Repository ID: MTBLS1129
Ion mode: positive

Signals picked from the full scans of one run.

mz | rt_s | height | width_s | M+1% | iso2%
214.094 | 9 | 6.2e4 | 3 | - | -
265.146 | 16 | 4.4e4 | 2 | 10 | 40
295.123 | 16 | 2.2e4 | 2 | - | -
203.226 | 16 | 1.1e6 | 3 | 9 | -
129.139 | 16 | 2.6e5 | 3 | 6 | -
112.113 | 17 | 1.7e5 | 3 | 5 | -
146.166 | 17 | 6.5e4 | 2 | 9 | -
305.151 | 18 | 2.5e4 | 1 | - | -
187.057 | 18 | 7.6e4 | 2 | 17 | 13
257.979 | 18 | 6.4e4 | 2 | 18 | -
273.955 | 18 | 3.0e4 | 1 | - | -
128.021 | 18 | 3.2e5 | 2 | - | -
242.002 | 18 | 1.7e5 | 1 | 26 | -
110.008 | 18 | 1.6e5 | 2 | 12 | 12
123.042 | 18 | 9.4e4 | 2 | - | -
260.014 | 18 | 7.5e4 | 1 | 28 | 29
301.040 | 18 | 5.9e4 | 1 | 25 | 27
129.021 | 18 | 3.8e4 | 1 | - | -
245.237 | 18 | 3.3e4 | 3 | 14 | -
239.969 | 18 | 3.0e4 | 2 | - | -
169.047 | 18 | 2.8e4 | 2 | 17 | 14
198.941 | 18 | 2.7e4 | 2 | - | -
141.052 | 18 | 2.7e4 | 2 | - | -
146.030 | 18 | 2.5e4 | 2 | - | -
130.088 | 19 | 1.5e5 | 1 | 6 | -
147.113 | 19 | 3.9e4 | 1 | - | -
420.972 | 19 | 2.1e4 | 1 | - | -
236.073 | 19 | 2.1e4 | 2 | - | -
223.026 | 20 | 1.2e5 | 1 | - | -
207.051 | 20 | 1.1e5 | 1 | - | -
359.003 | 20 | 7.7e4 | 1 | - | -
343.029 | 20 | 6.4e4 | 1 | 7 | -
191.077 | 20 | 6.1e4 | 2 | 6 | -
320.872 | 20 | 4.2e4 | 1 | - | -
304.897 | 20 | 3.6e4 | 2 | 9 | -
578.942 | 20 | 3.0e4 | 1 | - | -
562.969 | 20 | 2.8e4 | 1 | - | -
336.845 | 20 | 2.2e4 | 1 | - | -
494.982 | 20 | 1.9e4 | 1 | - | -
274.877 | 20 | 1.7e5 | 1 | - | -
258.903 | 20 | 1.3e5 | 2 | - | -
122.925 | 20 | 1.2e5 | 1 | - | -
478.842 | 20 | 1.0e5 | 1 | - | -
206.888 | 20 | 8.7e4 | 1 | - | -
494.816 | 20 | 7.9e4 | 1 | 5 | 25
410.853 | 20 | 7.8e4 | 1 | - | -
190.913 | 20 | 6.7e4 | 1 | - | -
462.867 | 20 | 6.0e4 | 1 | - | -
394.878 | 20 | 5.5e4 | 1 | - | -
426.828 | 20 | 4.1e4 | 1 | - | -
562.804 | 20 | 3.3e4 | 1 | - | -
290.850 | 20 | 3.3e4 | 1 | - | -
276.875 | 20 | 2.9e4 | 1 | - | -
510.789 | 20 | 2.8e4 | 1 | - | -
630.792 | 20 | 2.7e4 | 1 | - | -
216.017 | 20 | 2.7e4 | 1 | - | -
374.978 | 20 | 2.6e4 | 2 | - | -
614.816 | 20 | 2.5e4 | 1 | - | -
235.059 | 20 | 8.3e4 | 2 | - | -
251.032 | 20 | 7.8e4 | 2 | - | -
231.991 | 20 | 2.1e4 | 2 | - | -
201.936 | 21 | 6.9e4 | 2 | - | -
239.921 | 21 | 3.8e4 | 2 | - | -
196.879 | 21 | 1.9e4 | 2 | - | -
296.069 | 21 | 7.0e4 | 1 | - | -
104.108 | 21 | 7.7e5 | 2 | 3 | -
175.122 | 21 | 5.8e5 | 2 | 6 | -
203.054 | 21 | 1.7e5 | 2 | - | -
222.031 | 21 | 1.6e5 | 1 | - | -
206.057 | 21 | 6.8e4 | 2 | - | -
156.078 | 21 | 2.7e4 | 2 | - | -
158.093 | 21 | 2.2e4 | 1 | - | -
169.987 | 21 | 2.1e4 | 2 | - | -
184.074 | 22 | 1.1e6 | 2 | 4 | 1
162.115 | 22 | 7.4e5 | 2 | 6 | -
258.113 | 22 | 9.4e4 | 1 | - | -
291.133 | 22 | 3.0e4 | 2 | - | -
332.960 | 22 | 2.2e4 | 2 | - | -
348.935 | 22 | 2.0e4 | 2 | 12 | 23
130.050 | 22 | 1.2e5 | 2 | 4 | -
381.082 | 22 | 5.3e4 | 2 | 10 | 7
148.060 | 22 | 4.8e4 | 2 | 5 | -
298.996 | 22 | 2.6e4 | 2 | - | -
219.050 | 22 | 2.4e4 | 2 | - | -
489.121 | 22 | 2.3e4 | 2 | 14 | -
159.077 | 22 | 2.2e4 | 2 | - | -
98.985 | 22 | 1.3e5 | 2 | - | -
118.087 | 22 | 1.3e5 | 2 | 4 | -
365.107 | 22 | 5.2e4 | 2 | 9 | -
203.153 | 22 | 1.1e5 | 2 | - | -
527.165 | 22 | 6.3e4 | 2 | 15 | 4
543.139 | 22 | 5.5e4 | 2 | 15 | 9
370.077 | 22 | 2.3e4 | 2 | - | -
132.079 | 23 | 1.2e6 | 2 | 3 | -
90.055 | 23 | 4.6e4 | 2 | 3 | -
146.117 | 23 | 3.2e4 | 2 | - | -
427.101 | 23 | 1.9e4 | 2 | 16 | 13
134.119 | 23 | 3.4e5 | 2 | 5 | -
287.246 | 23 | 1.8e5 | 2 | 19 | -
116.071 | 23 | 6.1e4 | 2 | 5 | -
102.091 | 23 | 3.6e4 | 2 | - | -
144.103 | 23 | 2.2e4 | 2 | - | -
160.136 | 24 | 2.1e5 | 2 | 6 | -
228.081 | 24 | 3.4e4 | 2 | - | -
188.130 | 24 | 2.4e4 | 2 | - | -
136.062 | 24 | 2.4e4 | 2 | - | -
192.161 | 24 | 2.6e4 | 2 | 9 | -
327.071 | 24 | 2.3e4 | 2 | 10 | -
204.126 | 25 | 4.0e5 | 2 | 7 | -
177.959 | 25 | 7.5e4 | 8 | - | -
195.970 | 27 | 2.0e4 | 9 | - | -
203.224 | 29 | 2.1e4 | 7 | 11 | -
160.134 | 31 | 2.9e4 | 3 | 8 | -
84.961 | 31 | 7.9e5 | 1 | - | -
298.046 | 31 | 8.2e4 | 2 | - | -
273.957 | 31 | 2.4e4 | 1 | - | -
88.953 | 31 | 2.0e4 | 2 | - | -
327.067 | 32 | 2.7e4 | 2 | - | -
112.050 | 33 | 2.6e4 | 2 | - | -
228.081 | 33 | 2.0e4 | 2 | - | -
192.159 | 33 | 2.8e4 | 2 | 9 | -
203.141 | 33 | 2.1e4 | 1 | - | -
174.992 | 33 | 9.8e4 | 3 | 4 | -
219.020 | 33 | 7.6e4 | 2 | 7 | -
169.036 | 33 | 3.8e4 | 2 | - | -
188.024 | 33 | 3.7e4 | 3 | - | -
113.964 | 33 | 2.2e4 | 80 | 6 | 3
204.124 | 34 | 4.9e5 | 2 | 8 | -
123.056 | 34 | 6.5e5 | 2 | 4 | -
150.059 | 34 | 3.3e4 | 2 | 7 | -
133.033 | 35 | 7.4e4 | 2 | - | -
265.023 | 35 | 2.2e4 | 4 | - | -
193.003 | 35 | 2.0e4 | 3 | - | -
137.047 | 36 | 2.6e6 | 3 | 7 | -
159.028 | 36 | 1.6e5 | 3 | 5 | -
220.999 | 36 | 1.4e5 | 3 | 6 | -
119.035 | 36 | 5.3e4 | 3 | - | -
137.320 | 36 | 4.4e4 | 2 | - | -
110.034 | 36 | 2.1e4 | 2 | - | -
357.037 | 36 | 2.0e4 | 2 | 18 | -
153.041 | 41 | 2.7e5 | 3 | 4 | -
348.069 | 41 | 6.0e4 | 3 | 10 | -
236.992 | 41 | 2.2e4 | 4 | - | -
130.050 | 41 | 2.1e4 | 3 | - | -
248.149 | 43 | 5.1e4 | 6 | 10 | -
202.180 | 45 | 1.5e5 | 5 | 10 | -
152.056 | 49 | 3.7e4 | 9 | - | -
261.057 | 49 | 2.8e4 | 7 | - | -
329.028 | 50 | 8.6e4 | 6 | 11 | -
113.034 | 50 | 3.3e4 | 5 | - | -
267.059 | 51 | 1.7e5 | 4 | 7 | 1
136.076 | 52 | 1.5e5 | 4 | - | -
165.055 | 52 | 1.1e5 | 4 | 9 | -
182.081 | 52 | 1.0e5 | 4 | 8 | -
123.044 | 52 | 6.4e4 | 4 | 7 | -
119.049 | 52 | 4.8e4 | 4 | 7 | -
147.044 | 52 | 4.3e4 | 4 | 9 | -
266.033 | 52 | 2.6e4 | 4 | - | -
189.007 | 55 | 2.8e4 | 3 | 9 | -
248.149 | 56 | 3.7e4 | 7 | 11 | -
158.027 | 58 | 2.3e4 | 208 | - | -
176.038 | 58 | 5.8e4 | 3 | 7 | -
216.056 | 60 | 4.9e4 | 3 | - | -
132.102 | 60 | 4.3e4 | 3 | 7 | -
86.096 | 60 | 2.0e4 | 2 | 6 | -
214.920 | 61 | 8.8e5 | 1 | 4 | -
84.960 | 61 | 8.1e5 | 1 | - | -
344.880 | 61 | 1.6e5 | 2 | - | -
298.045 | 61 | 8.6e4 | 2 | 14 | -
88.954 | 61 | 2.4e4 | 2 | - | -
268.103 | 75 | 1.7e5 | 4 | 9 | 1
136.062 | 75 | 4.9e4 | 5 | 6 | -
290.086 | 75 | 2.4e4 | 5 | 10 | -
236.073 | 81 | 2.0e4 | 15 | - | -
236.070 | 81 | 2.0e4 | 9 | - | -
152.056 | 88 | 6.9e4 | 6 | 6 | -
307.045 | 88 | 1.1e5 | 9 | - | -
353.041 | 88 | 3.9e4 | 6 | 12 | -
137.047 | 89 | 6.4e5 | 6 | 4 | -
291.070 | 89 | 3.6e5 | 8 | 9 | 1
559.150 | 89 | 3.3e5 | 4 | 18 | 3
220.999 | 89 | 2.7e4 | 6 | - | -
84.961 | 91 | 7.5e5 | 1 | - | -
214.920 | 91 | 7.5e5 | 1 | - | -
186.925 | 91 | 1.5e5 | 3 | - | -
238.887 | 91 | 8.8e4 | 3 | - | -
298.045 | 91 | 7.9e4 | 1 | - | -
97.992 | 91 | 6.8e4 | 23 | - | -
214.090 | 92 | 6.3e4 | 164 | - | -
173.079 | 99 | 1.2e5 | 5 | 6 | -
143.998 | 103 | 1.8e5 | 53 | - | -
273.955 | 103 | 2.7e4 | 52 | - | -
128.019 | 104 | 2.9e4 | 142 | - | -
203.034 | 104 | 2.1e4 | 52 | - | -
630.085 | 112 | 2.6e4 | 2 | 19 | -
346.033 | 112 | 2.4e4 | 2 | 25 | -
542.067 | 112 | 2.3e4 | 2 | 14 | -
327.060 | 112 | 2.0e4 | 2 | - | -
653.112 | 112 | 2.0e4 | 2 | - | -
355.038 | 112 | 1.9e4 | 2 | 22 | -
152.056 | 113 | 4.2e4 | 3 | - | -
669.105 | 113 | 3.6e4 | 2 | 21 | 4
354.030 | 113 | 2.4e4 | 2 | 22 | -
479.580 | 113 | 2.0e4 | 2 | 43 | -
654.096 | 114 | 2.2e4 | 2 | 19 | -
120.082 | 114 | 1.9e6 | 3 | 7 | -
166.086 | 114 | 3.0e5 | 3 | 8 | 1
103.055 | 114 | 2.4e5 | 2 | 6 | -
250.038 | 114 | 4.3e4 | 3 | 11 | -
95.049 | 114 | 2.8e4 | 3 | 6 | -
118.066 | 114 | 2.5e4 | 3 | - | -
149.060 | 114 | 2.0e4 | 3 | 11 | -
320.096 | 116 | 7.3e4 | 2 | 10 | -
240.102 | 118 | 2.9e4 | 2 | 15 | -
250.093 | 118 | 4.6e4 | 2 | 10 | -
488.235 | 118 | 4.4e4 | 2 | 17 | -
574.128 | 118 | 2.4e4 | 2 | 19 | -
364.873 | 120 | 3.5e4 | 2 | 66 | -
214.920 | 121 | 8.1e5 | 1 | 4 | -
84.961 | 121 | 7.5e5 | 1 | - | -
474.840 | 121 | 1.7e5 | 2 | - | -
186.925 | 121 | 1.6e5 | 3 | - | -
88.954 | 121 | 2.0e4 | 1 | - | -
220.117 | 127 | 3.6e4 | 2 | - | -
217.104 | 127 | 8.4e5 | 2 | 6 | 1
195.122 | 127 | 2.0e4 | 2 | - | -
230.141 | 128 | 7.8e4 | 3 | 12 | -
384.115 | 128 | 3.3e4 | 2 | 14 | 3
232.154 | 133 | 1.5e5 | 2 | 10 | -
417.244 | 133 | 3.3e4 | 2 | 16 | -
302.195 | 134 | 6.1e4 | 2 | 14 | -
261.130 | 138 | 9.6e4 | 2 | 8 | -
298.097 | 138 | 4.0e4 | 4 | 12 | 5
485.359 | 140 | 7.4e4 | 2 | 22 | 4
243.184 | 140 | 3.7e4 | 2 | - | -
188.071 | 140 | 8.3e5 | 2 | 9 | 1
146.060 | 140 | 1.1e5 | 2 | 7 | -
118.066 | 140 | 5.7e4 | 2 | 6 | -
205.097 | 140 | 3.5e4 | 2 | 11 | -
170.060 | 140 | 2.4e4 | 2 | 12 | -
734.300 | 142 | 2.0e4 | 2 | 31 | 10
577.262 | 143 | 2.3e4 | 2 | 26 | 7
437.261 | 144 | 3.6e4 | 2 | 43 | -
305.158 | 146 | 2.9e4 | 2 | 11 | -
214.920 | 151 | 8.6e5 | 1 | 4 | -
84.960 | 151 | 7.8e5 | 1 | - | -
125.987 | 152 | 1.4e5 | 96 | - | -
510.584 | 152 | 2.1e4 | 2 | 82 | -
349.184 | 153 | 2.7e4 | 3 | 12 | -
709.937 | 156 | 6.7e4 | 2 | - | -
710.078 | 156 | 6.1e4 | 2 | - | -
828.091 | 156 | 4.5e4 | 2 | 5 | -
709.794 | 156 | 4.4e4 | 2 | 6 | -
828.421 | 156 | 3.2e4 | 2 | - | -
827.922 | 156 | 3.1e4 | 2 | 132 | -
710.362 | 156 | 2.7e4 | 3 | - | -
621.448 | 156 | 2.0e4 | 3 | - | -
710.220 | 157 | 4.3e4 | 2 | - | -
652.804 | 157 | 3.6e4 | 2 | 66 | -
621.318 | 157 | 2.1e4 | 2 | - | -
316.212 | 157 | 2.5e5 | 2 | 13 | 1
745.419 | 157 | 1.9e4 | 2 | 31 | 6
617.361 | 162 | 3.3e4 | 2 | 25 | 5
758.971 | 162 | 5.3e4 | 2 | 5 | -
759.171 | 162 | 4.4e4 | 2 | - | -
758.775 | 162 | 4.3e4 | 2 | 14 | -
777.884 | 162 | 3.7e4 | 2 | 50 | -
948.461 | 162 | 3.0e4 | 2 | 11 | -
759.373 | 162 | 2.7e4 | 2 | - | -
948.210 | 162 | 2.4e4 | 2 | 105 | -
777.635 | 162 | 2.2e4 | 2 | 139 | -
478.487 | 165 | 2.2e4 | 2 | - | -
478.237 | 165 | 2.2e4 | 2 | 57 | -
565.605 | 172 | 5.8e4 | 2 | 86 | -
520.803 | 173 | 5.2e4 | 2 | 51 | -
564.319 | 176 | 2.5e4 | 2 | 61 | -
599.841 | 177 | 2.6e4 | 2 | 60 | -
459.231 | 179 | 2.0e4 | 2 | 55 | -
459.480 | 179 | 2.0e4 | 2 | - | -
214.920 | 181 | 8.4e5 | 1 | 3 | -
84.961 | 181 | 7.8e5 | 1 | - | -
298.045 | 181 | 4.3e4 | 2 | - | -
783.856 | 182 | 2.1e4 | 3 | 78 | -
243.206 | 187 | 2.5e4 | 3 | 13 | -
726.342 | 187 | 3.4e4 | 2 | 73 | -
345.128 | 188 | 9.1e4 | 2 | 16 | 4
182.191 | 190 | 9.5e4 | 2 | 11 | -
241.105 | 191 | 4.7e4 | 2 | - | -
286.227 | 192 | 2.5e4 | 3 | 34 | -
196.171 | 193 | 7.2e4 | 219 | - | -
339.046 | 196 | 2.7e4 | 2 | 17 | 9
450.040 | 196 | 2.2e4 | 3 | 18 | 10
299.108 | 198 | 3.7e4 | 3 | 12 | -
705.310 | 200 | 4.9e4 | 4 | - | -
846.069 | 200 | 4.1e4 | 4 | - | -
779.522 | 200 | 3.2e4 | 3 | - | -
857.475 | 200 | 2.8e4 | 4 | - | -
185.114 | 200 | 2.7e4 | 2 | - | -
779.704 | 200 | 2.7e4 | 3 | - | -
705.473 | 200 | 2.5e4 | 4 | - | -
939.743 | 200 | 2.0e4 | 3 | - | -
769.249 | 200 | 6.0e4 | 3 | - | -
705.223 | 200 | 5.6e4 | 4 | - | -
845.967 | 200 | 4.3e4 | 4 | - | -
769.429 | 200 | 3.9e4 | 3 | - | -
705.396 | 200 | 3.1e4 | 4 | - | -
714.644 | 200 | 2.9e4 | 5 | - | -
846.271 | 200 | 2.6e4 | 4 | - | -
650.980 | 200 | 2.5e4 | 3 | - | -
939.851 | 200 | 2.4e4 | 4 | - | -
651.133 | 200 | 2.1e4 | 3 | - | -
705.146 | 200 | 5.8e4 | 4 | - | -
939.957 | 201 | 2.5e4 | 6 | - | -
940.185 | 202 | 2.0e4 | 6 | - | -
387.137 | 205 | 3.9e4 | 2 | 19 | 6
775.426 | 208 | 3.0e4 | 3 | - | -
834.998 | 208 | 2.5e4 | 3 | - | -
775.573 | 208 | 2.4e4 | 3 | - | -
345.128 | 209 | 8.4e4 | 2 | 16 | 4
367.108 | 209 | 6.1e4 | 2 | 15 | 5
835.076 | 209 | 2.4e4 | 3 | - | -
723.800 | 209 | 2.2e4 | 3 | - | -
214.920 | 211 | 8.3e5 | 1 | - | -
84.960 | 211 | 7.1e5 | 1 | - | -
298.046 | 211 | 4.2e4 | 2 | - | -
171.148 | 212 | 3.2e4 | 3 | 9 | -
218.212 | 213 | 1.1e5 | 2 | - | -
359.142 | 214 | 2.1e6 | 2 | 20 | 4
381.126 | 214 | 1.2e5 | 3 | 16 | 4
178.031 | 214 | 6.3e4 | 3 | 8 | -
150.037 | 214 | 4.6e4 | 3 | - | -
359.484 | 214 | 4.0e4 | 2 | - | -
373.159 | 216 | 4.6e5 | 2 | 16 | 3
695.881 | 216 | 5.6e4 | 2 | 73 | -
706.871 | 216 | 2.3e4 | 2 | 76 | -
714.856 | 216 | 2.1e4 | 2 | 73 | -
233.080 | 217 | 6.5e4 | 2 | 10 | -
385.147 | 227 | 2.7e4 | 2 | 14 | -
401.152 | 235 | 3.4e5 | 2 | 18 | 4
415.169 | 237 | 1.8e5 | 3 | 19 | 5
841.339 | 238 | 3.1e4 | 6 | - | -
658.661 | 238 | 2.7e4 | 6 | - | -
797.059 | 238 | 3.4e4 | 3 | - | -
757.311 | 239 | 3.7e4 | 3 | - | -
890.830 | 239 | 2.7e4 | 5 | - | -
797.111 | 239 | 3.3e4 | 6 | - | -
841.448 | 239 | 2.9e4 | 2 | - | -
757.457 | 240 | 2.0e4 | 4 | - | -
84.961 | 241 | 7.5e5 | 1 | - | -
344.880 | 241 | 1.5e5 | 4 | - | -
471.183 | 253 | 3.9e4 | 2 | 17 | -
851.783 | 255 | 3.2e4 | 3 | - | -
851.952 | 255 | 2.4e4 | 2 | - | -
929.130 | 255 | 4.3e4 | 4 | - | -
929.312 | 256 | 3.2e4 | 4 | - | -
246.244 | 256 | 1.3e5 | 2 | - | -
187.127 | 256 | 7.7e4 | 3 | 9 | 4
435.167 | 257 | 1.4e5 | 3 | 17 | 49
479.143 | 257 | 2.1e4 | 3 | 17 | 102
275.039 | 263 | 2.8e5 | 2 | 12 | 57
158.976 | 263 | 6.8e4 | 2 | 6 | 53
279.034 | 263 | 2.0e4 | 2 | 14 | -
261.110 | 264 | 7.9e4 | 3 | 11 | -
275.039 | 267 | 2.8e5 | 2 | 14 | 59
158.976 | 267 | 8.1e4 | 2 | 6 | 58
306.081 | 267 | 4.6e4 | 3 | 16 | 68
279.034 | 267 | 1.9e4 | 2 | 13 | -
84.961 | 271 | 7.3e5 | 1 | - | -
298.046 | 271 | 3.2e4 | 2 | - | -
158.154 | 279 | 7.1e4 | 3 | 10 | -
143.996 | 282 | 3.9e4 | 109 | - | -
225.195 | 283 | 3.8e4 | 3 | 13 | -
292.153 | 284 | 4.5e4 | 3 | 12 | -
309.132 | 291 | 5.6e4 | 3 | 12 | -
274.276 | 294 | 4.9e5 | 2 | 14 | 1
299.183 | 294 | 3.0e4 | 3 | 14 | -
230.246 | 295 | 3.4e4 | 3 | 13 | -
290.268 | 298 | 4.2e4 | 3 | 16 | -
616.177 | 298 | 6.5e5 | 3 | 31 | 5
616.431 | 298 | 2.7e4 | 3 | 6 | -
614.181 | 298 | 2.2e4 | 3 | 33 | -
214.920 | 301 | 8.2e5 | 1 | 4 | -
84.961 | 301 | 6.8e5 | 1 | - | -
298.046 | 301 | 3.2e4 | 1 | - | -
200.238 | 304 | 5.0e4 | 3 | 13 | -
288.291 | 305 | 4.3e4 | 3 | 15 | -
491.228 | 306 | 3.5e4 | 2 | 20 | 51
215.158 | 306 | 3.2e4 | 3 | 13 | -
242.285 | 307 | 1.9e5 | 3 | - | -
254.249 | 309 | 2.1e4 | 3 | - | -
230.246 | 313 | 2.8e4 | 3 | 14 | -
142.976 | 315 | 2.5e4 | 127 | - | -
280.263 | 320 | 4.3e4 | 3 | 17 | -
387.321 | 320 | 7.3e4 | 3 | 19 | 3
125.987 | 323 | 1.6e5 | 90 | - | -
346.199 | 326 | 3.9e4 | 3 | 17 | -
429.368 | 326 | 3.5e4 | 3 | 23 | -
459.245 | 327 | 1.1e6 | 3 | 18 | 2
475.221 | 327 | 2.0e5 | 3 | 18 | 6
459.465 | 327 | 5.0e4 | 3 | 3 | -
